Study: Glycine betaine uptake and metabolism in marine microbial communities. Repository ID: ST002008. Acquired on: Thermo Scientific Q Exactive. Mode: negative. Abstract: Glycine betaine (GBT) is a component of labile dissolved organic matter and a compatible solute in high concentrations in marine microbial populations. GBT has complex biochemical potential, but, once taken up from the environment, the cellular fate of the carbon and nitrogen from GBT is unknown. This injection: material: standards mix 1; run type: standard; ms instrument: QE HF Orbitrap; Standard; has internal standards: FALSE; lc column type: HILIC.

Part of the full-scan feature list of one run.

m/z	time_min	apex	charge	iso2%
130.0864	7.75	2.2e6	1	-
61.0169	7.86	8.2e5	-	-
128.0344	7.89	1.2e7	1	-
60.8696	7.90	7.2e5	-	-
94.9795	7.93	1.0e6	-	-
60.9830	8.01	1.5e6	-	-
61.0012	8.05	1.4e6	-	-
61.1146	8.11	9.1e5	-	-
60.8696	8.11	8.7e5	-	-
106.0400	8.13	6.4e6	1	-
109.0397	8.13	1.4e6	-	-
60.9828	8.16	1.4e6	-	-
60.9831	8.17	1.3e6	-	-
146.0450	8.19	6.2e6	1	-
107.0352	8.28	1.7e6	-	-
60.9830	8.28	1.4e6	-	-
83.0240	8.28	1.0e6	-	-
132.0558	8.28	9.3e5	-	-
145.0511	8.28	8.7e5	-	-
148.0429	8.32	1.3e6	-	-
60.9959	8.37	7.3e6	-	-
60.0080	8.45	2.7e6	-	-
61.0006	8.52	1.4e6	-	-
107.0353	8.60	1.0e6	-	-
132.0557	8.60	9.1e5	-	-
60.8695	8.60	7.9e5	-	-
60.9959	8.71	7.2e6	-	-
106.0400	8.74	5.3e6	-	-
107.0353	8.74	1.5e6	-	-
132.0558	8.74	9.8e5	-	-
145.0511	8.74	7.6e5	-	-
91.0290	8.74	7.0e5	-	-
60.9832	8.76	1.4e6	-	-
61.0005	8.81	1.6e6	-	-
106.0400	8.84	6.0e6	1	-
107.0353	8.84	1.9e6	-	-
83.0240	8.84	1.5e6	-	-
109.0397	8.84	1.4e6	-	-
145.0511	8.84	8.5e5	-	-
60.8696	8.84	6.9e5	-	-
61.0170	8.85	8.4e5	-	-
60.9671	8.85	7.1e5	-	-
134.8937	8.87	1.1e6	-	-
61.0011	8.90	1.3e6	-	-
106.0400	8.91	2.9e6	-	-
60.9822	8.93	9.2e5	-	-
60.9879	9.13	6.7e6	-	-
116.0706	9.18	1.6e6	1	-
61.0170	9.18	7.3e5	-	-
116.9275	9.26	1.3e6	-	-
106.0400	9.34	8.6e6	1	-
107.0353	9.34	2.6e6	-	-
109.0397	9.34	2.0e6	-	-
83.0239	9.34	1.9e6	-	-
132.0557	9.34	1.3e6	-	-
91.0291	9.34	1.3e6	-	-
145.0511	9.34	1.2e6	-	-
82.0287	9.34	7.5e5	-	-
92.0243	9.34	7.4e5	-	-
131.0354	9.34	7.0e5	-	-
60.9802	9.41	7.6e5	-	-
61.0170	9.44	8.8e5	-	-
60.9671	9.45	7.3e5	-	-
132.0557	9.50	1.2e6	-	-
114.0550	9.53	9.8e5	-	-
60.9831	9.55	1.5e6	-	-
60.9879	9.59	7.1e6	-	-
293.1148	9.59	5.2e6	1	-
60.9958	9.67	7.1e6	-	-
90.9702	9.69	1.1e6	-	-
60.0080	9.70	2.6e6	-	-
60.8696	9.75	8.3e5	-	-
106.0400	9.76	4.3e6	1	-
180.0661	9.76	1.9e6	-	-
107.0352	9.76	1.3e6	-	-
83.0239	9.78	1.0e6	-	-
307.0432	9.81	2.2e6	1	9
60.9832	9.86	1.4e6	-	-
61.1146	9.92	8.7e5	-	-
60.8696	9.92	8.0e5	-	-
61.0004	9.96	1.5e6	-	-
83.0239	9.96	1.0e6	-	-
187.1083	10.04	4.8e6	1	-
60.8695	10.04	7.7e5	-	-
61.0008	10.06	1.1e6	-	-
60.9958	10.07	7.2e6	-	-
135.0290	10.09	6.1e6	1	-
60.9832	10.09	1.4e6	-	-
106.0400	10.16	4.3e6	-	-
83.0239	10.16	1.3e6	-	-
60.9829	10.25	1.4e6	-	-
60.8695	10.25	8.4e5	-	-
132.0558	10.30	1.1e6	-	-
416.5640	10.32	1.1e6	-	-
106.0400	10.33	4.2e6	-	-
107.0353	10.33	1.2e6	-	-
109.0397	10.33	1.2e6	-	-
83.0239	10.33	8.6e5	-	-
60.8696	10.36	8.2e5	-	-
164.0380	10.42	1.8e6	1	-
60.9830	10.42	1.3e6	-	-
61.0004	10.45	1.4e6	-	-
410.5640	10.50	1.0e6	-	-
61.0169	10.51	8.7e5	-	-
60.9829	10.53	1.5e6	-	-
60.9830	10.63	1.6e6	-	-
106.0400	10.65	6.3e6	1	-
107.0352	10.65	1.6e6	-	-
83.0239	10.65	1.3e6	-	-
109.0397	10.65	1.3e6	-	-
132.0558	10.65	1.0e6	-	-
145.0511	10.65	9.4e5	-	-
91.0290	10.65	9.3e5	-	-
90.9702	10.73	1.3e6	-	-
61.0005	10.79	1.6e6	-	-
83.0239	10.85	1.2e6	-	-
61.0011	10.87	1.3e6	-	-
383.1149	10.90	2.3e6	1	-
60.9831	10.93	1.4e6	-	-
165.0187	11.06	8.4e5	-	-
403.5561	11.07	3.3e6	2	-
808.1196	11.07	1.5e6	1	16
254.6980	11.10	1.8e6	-	-
106.0400	11.12	5.1e6	-	-
90.9702	11.16	1.5e6	-	-
60.9828	11.18	1.4e6	-	-
106.0400	11.21	5.0e6	-	-
74.9926	11.22	1.8e6	-	-
130.0500	11.25	1.2e6	-	-
61.0170	11.25	7.0e5	-	-
125.0169	11.27	1.0e6	-	-
60.9830	11.28	1.6e6	-	-
60.9823	11.33	8.7e5	-	-
88.0392	11.33	7.3e5	-	-
60.9958	11.36	7.2e6	-	-
173.0449	11.39	2.5e6	1	-
154.0614	11.39	1.2e6	-	-
425.5696	11.39	1.0e6	-	-
106.0400	11.48	9.1e6	-	-
107.0352	11.48	2.5e6	-	-
109.0397	11.48	2.0e6	-	-
132.0558	11.48	1.6e6	-	-
145.0511	11.48	1.4e6	-	-
83.0239	11.48	1.3e6	-	-
91.0290	11.48	1.1e6	-	-
148.0508	11.48	7.9e5	-	-
131.0354	11.48	7.6e5	-	-
136.0507	11.48	7.5e5	-	-
65.0134	11.48	7.4e5	-	-
157.0512	11.48	7.2e5	-	-
163.0617	11.48	7.1e5	-	-
120.0557	11.48	7.1e5	-	-
121.0509	11.48	6.9e5	-	-
60.9824	11.50	1.6e6	-	-
61.0020	11.50	9.1e5	-	-
288.1205	11.51	3.3e6	-	-
106.0400	11.57	4.6e6	1	-
107.0352	11.57	1.9e6	-	-
132.0557	11.57	9.9e5	-	-
318.0963	11.61	1.0e6	1	-
171.0058	11.61	8.5e5	-	-
94.9892	11.61	7.5e5	-	-
94.9795	11.70	9.1e5	-	-
90.9702	11.71	1.5e6	-	-
145.0610	11.71	1.2e6	-	-
61.0006	11.73	1.6e6	-	-
109.0396	11.73	1.0e6	-	-
60.9830	11.77	1.5e6	-	-
60.9879	11.85	7.5e6	-	-
341.1093	11.85	3.8e6	1	3
382.5508	11.85	6.9e5	-	-
188.0560	11.88	9.5e6	1	-
60.9829	11.90	1.0e6	-	-
61.0013	11.94	1.3e6	-	-
106.0400	11.96	8.8e6	1	-
107.0352	11.96	2.9e6	-	-
109.0396	11.96	2.6e6	-	-
83.0239	11.96	1.8e6	-	-
132.0558	11.96	1.8e6	-	-
145.0511	11.96	1.4e6	-	-
91.0291	11.96	1.1e6	-	-
65.0133	11.96	8.3e5	-	-
148.0508	11.96	8.3e5	-	-
68.0130	11.96	8.2e5	-	-
92.0243	11.96	8.0e5	-	-
134.0350	11.96	7.9e5	-	-
163.0617	11.96	7.8e5	-	-
82.0286	11.96	7.3e5	-	-
131.0354	11.96	7.2e5	-	-
136.0507	11.96	7.1e5	-	-
150.0664	11.96	7.0e5	-	-
90.9702	12.02	1.7e6	-	-
60.8696	12.02	8.7e5	-	-
60.9830	12.07	1.4e6	-	-
74.9926	12.08	1.8e6	-	-
306.0769	12.10	2.4e6	1	-
107.0352	12.11	2.1e6	-	-
145.0511	12.11	1.1e6	-	-
65.0133	12.11	9.0e5	-	-
106.0400	12.13	7.2e6	-	-
109.0397	12.13	1.8e6	-	-
61.0005	12.13	1.6e6	-	-
83.0239	12.13	1.4e6	-	-
132.0558	12.13	1.3e6	-	-
91.0291	12.13	9.1e5	-	-
146.0450	12.21	1.2e6	-	-
90.9702	12.22	1.4e6	-	-
60.9831	12.25	1.5e6	-	-
156.0295	12.34	2.7e6	1	-
353.0600	12.34	1.6e6	1	12
174.0402	12.34	1.4e6	-	-
132.0293	12.36	1.1e6	-	-
90.9702	12.43	1.4e6	-	-
106.0400	12.45	6.1e6	1	-
107.0353	12.45	2.4e6	-	-
109.0397	12.45	1.8e6	-	-
83.0239	12.45	1.5e6	-	-
145.0511	12.45	1.2e6	-	-
174.0878	12.45	1.0e6	-	-
132.0558	12.46	1.2e6	-	-
91.0291	12.46	8.1e5	-	-
60.9833	12.48	1.3e6	-	-
131.0816	12.49	1.2e6	-	-
60.9830	12.52	1.1e6	-	-
145.0134	12.54	4.0e6	1	-
117.0183	12.54	2.7e6	1	-
101.0233	12.57	1.3e6	-	-
61.0013	12.58	1.3e6	-	-
60.9830	12.61	1.6e6	-	-
132.0558	12.61	9.7e5	-	-
106.0400	12.71	4.6e6	-	-
107.0352	12.71	1.7e6	-	-
109.0397	12.71	1.3e6	-	-
83.0239	12.71	1.2e6	-	-
145.0512	12.72	7.0e5	-	-
267.0482	12.82	9.4e5	-	-
106.0400	12.86	5.2e6	-	-
90.9702	12.86	1.6e6	-	-
61.0169	12.86	7.8e5	-	-
60.9958	12.92	7.0e6	-	-
61.0005	12.92	1.6e6	-	-
134.0463	12.92	1.4e6	-	-
90.9702	12.96	1.5e6	-	-
115.0026	12.96	1.2e6	1	-
61.0009	12.97	1.3e6	-	-
60.9832	13.00	1.4e6	-	-
109.0397	13.11	1.3e6	-	-
83.0239	13.11	1.1e6	-	-
133.0133	13.13	8.6e6	1	-
106.0400	13.13	4.0e6	-	-
107.0352	13.13	1.4e6	-	-
132.0557	13.13	8.9e5	-	-
145.0511	13.13	7.1e5	-	-
61.0011	13.16	1.6e6	-	-
254.6980	13.16	8.5e5	-	-
60.9831	13.20	1.3e6	-	-
410.5639	13.20	9.0e5	-	-
60.9671	13.25	7.4e5	-	-
60.9832	13.28	1.5e6	-	-
61.0003	13.31	1.4e6	-	-
259.0227	13.39	8.0e5	-	-
61.0170	13.50	7.4e5	-	-
107.0352	13.54	1.9e6	-	-
60.9832	13.54	1.5e6	-	-
254.6980	13.58	8.4e5	3	-
61.0005	13.64	1.5e6	-	-
106.0400	13.66	5.4e6	-	-
91.0290	13.66	9.9e5	-	-
74.9926	13.68	1.9e6	-	-
60.9830	13.68	1.4e6	-	-
83.0239	13.76	1.8e6	-	-
145.0511	13.76	1.0e6	-	-
65.0134	13.76	7.0e5	-	-
68.0130	13.76	6.8e5	-	-
107.0352	13.77	2.1e6	-	-
120.0557	13.79	7.3e5	-	-
61.0171	13.86	8.6e5	-	-
61.0011	13.88	1.3e6	-	-
65.0134	13.88	7.4e5	-	-
289.1158	13.90	1.1e6	-	-
60.9829	13.94	1.5e6	-	-
259.0227	13.96	8.9e5	-	-
60.9830	14.02	1.4e6	-	-
60.9958	14.05	7.1e6	-	-
106.0400	14.05	6.0e6	-	-
83.0239	14.05	1.5e6	-	-
107.0352	14.07	2.4e6	-	-
109.0397	14.07	1.9e6	-	-
132.0558	14.07	1.6e6	-	-
145.0511	14.07	1.4e6	-	-
65.0133	14.07	9.3e5	-	-
68.0130	14.07	7.3e5	-	-
136.0507	14.07	7.2e5	-	-
136.9391	14.08	7.1e5	-	-
61.0010	14.10	1.3e6	-	-
96.9590	14.12	9.9e6	-	-
60.9831	14.15	1.5e6	-	-
61.0004	14.18	1.5e6	-	-
61.0172	14.18	6.9e5	-	-
116.9275	14.20	8.2e5	-	-
60.9832	14.23	1.2e6	-	-
106.0400	14.32	5.3e6	-	-
107.0353	14.40	2.5e6	-	-
145.0511	14.40	1.1e6	-	-
129.0184	14.45	3.5e6	1	-
111.0077	14.45	1.0e6	-	-
173.0086	14.47	1.2e7	1	1
85.0284	14.47	1.5e6	-	-
60.8695	14.48	6.9e5	-	-
61.0008	14.53	1.4e6	-	-
60.9831	14.56	1.4e6	-	-
90.9702	14.64	1.3e6	-	-
83.0239	14.67	1.4e6	-	-
60.8695	14.69	6.9e5	-	-
61.0006	14.70	1.6e6	-	-
60.9827	14.83	1.4e6	-	-
106.0400	14.91	6.6e6	-	-
107.0352	14.91	2.4e6	-	-
132.0558	14.91	1.5e6	-	-
145.0511	14.91	9.3e5	-	-
60.9830	14.92	1.4e6	-	-
191.0193	14.94	1.2e6	-	-
90.9702	15.09	1.3e6	-	-
60.9830	15.14	1.3e6	-	-
109.0397	15.20	1.6e6	-	-
61.0011	15.22	1.2e6	-	-
132.0558	15.27	1.7e6	-	-
131.0354	15.27	7.2e5	-	-
106.0400	15.28	9.0e6	1	-
107.0353	15.28	2.9e6	-	-
83.0239	15.28	2.2e6	-	-
145.0511	15.28	1.3e6	-	-
91.0291	15.28	1.2e6	-	-
65.0134	15.28	1.2e6	-	-
68.0130	15.28	1.2e6	-	-
92.0243	15.28	9.1e5	-	-
136.0507	15.28	8.9e5	-	-
148.0508	15.28	8.6e5	-	-
66.0086	15.28	8.1e5	-	-
163.0618	15.28	7.8e5	-	-
122.0350	15.28	7.5e5	-	-
60.8695	15.33	8.6e5	-	-
74.9926	15.44	2.0e6	-	-
60.9831	15.47	1.3e6	-	-
60.9831	15.53	1.5e6	-	-
61.0004	15.61	1.6e6	-	-
60.9829	15.66	1.5e6	-	-
61.0170	15.69	7.3e5	-	-
60.9672	15.75	8.1e5	-	-
61.0005	15.84	1.4e6	-	-
65.0134	16.00	8.0e5	-	-
90.9702	16.03	1.4e6	-	-
60.9829	16.06	1.5e6	-	-
61.0011	16.08	1.0e6	-	-
106.0400	16.23	8.7e6	1	-
107.0352	16.23	3.1e6	-	-
109.0397	16.23	2.0e6	-	-
132.0558	16.23	1.9e6	-	-
83.0239	16.23	1.8e6	-	-
145.0511	16.23	1.2e6	-	-
91.0290	16.23	1.0e6	-	-
131.0354	16.23	9.4e5	-	-
122.0349	16.23	8.3e5	-	-
105.0447	16.23	7.8e5	-	-
130.0401	16.23	7.2e5	-	-
171.0669	16.23	6.9e5	-	-
121.0509	16.23	6.9e5	-	-
94.9919	16.25	2.3e6	-	-
60.8696	16.25	8.6e5	-	-
118.0400	16.25	8.3e5	-	-
120.0557	16.25	8.2e5	-	-
148.0508	16.25	7.8e5	-	-
60.9834	16.28	1.6e6	-	-
94.9919	16.32	2.5e6	-	-
61.0004	16.43	1.6e6	-	-
90.9702	16.43	1.2e6	-	-
61.0170	16.43	8.7e5	-	-
107.0352	16.46	1.9e6	-	-
145.0511	16.46	9.2e5	-	-
94.9919	16.48	2.7e6	-	-
61.0004	16.51	1.5e6	-	-
60.9957	16.56	7.1e6	-	-
60.0080	16.56	1.8e6	-	-
60.9919	16.59	7.3e8	-	-
62.9961	16.59	8.3e6	-	-
60.9829	16.62	1.4e6	-	-
135.9442	16.63	1.4e6	-	-
106.0400	16.68	5.6e6	-	-
107.0352	16.68	2.3e6	-	-
83.0239	16.68	1.8e6	-	-
61.0169	16.68	9.3e5	-	-
68.0130	16.68	7.7e5	-	-
92.0243	16.68	7.6e5	-	-
90.9702	16.71	1.4e6	-	-
60.9671	16.71	9.2e5	-	-
61.0005	16.73	1.7e6	-	-
60.9831	16.77	1.5e6	-	-
109.0397	16.84	1.9e6	-	-
65.0134	16.84	1.4e6	-	-
60.9835	16.84	1.3e6	-	-
